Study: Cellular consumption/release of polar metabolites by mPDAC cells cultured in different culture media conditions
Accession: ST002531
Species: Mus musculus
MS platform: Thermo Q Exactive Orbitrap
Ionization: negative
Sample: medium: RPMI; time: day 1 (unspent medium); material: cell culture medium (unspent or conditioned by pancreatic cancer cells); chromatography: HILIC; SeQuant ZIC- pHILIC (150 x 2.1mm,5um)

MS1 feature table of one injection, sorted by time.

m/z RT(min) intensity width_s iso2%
564.859 15.88 1.8e4 38 -
174.948 15.90 3.1e4 57 -
140.073 15.90 1.7e4 11 -
192.025 15.92 1.8e4 22 -
334.898 15.94 2.2e4 47 -
159.468 15.96 1.9e4 7 -
275.882 15.96 1.8e4 13 -
158.927 15.98 1.9e4 19 -
499.153 15.98 1.8e4 17 -
115.921 15.98 1.7e4 18 -
638.092 16.00 2.6e4 9 -
865.165 16.04 2.1e4 22 -
638.120 16.07 2.7e4 9 -
380.865 16.07 1.7e4 10 -
136.044 16.09 2.8e4 19 -
115.004 16.13 4.9e4 44 -
662.407 16.13 2.0e4 12 -
194.898 16.13 1.9e4 17 -
586.758 16.13 1.8e4 19 -
159.531 16.15 3.5e4 13 -
94.973 16.15 3.2e4 9 -
315.851 16.15 2.4e4 24 -
236.872 16.15 1.8e4 80 -
420.858 16.17 1.8e4 16 -
372.918 16.17 1.8e4 46 -
137.988 16.19 1.7e4 10 -
172.952 16.21 5.0e4 44 -
194.917 16.25 2.1e4 19 -
380.866 16.27 1.7e4 11 -
314.933 16.29 2.2e4 16 -
94.994 16.45 2.0e5 6 -
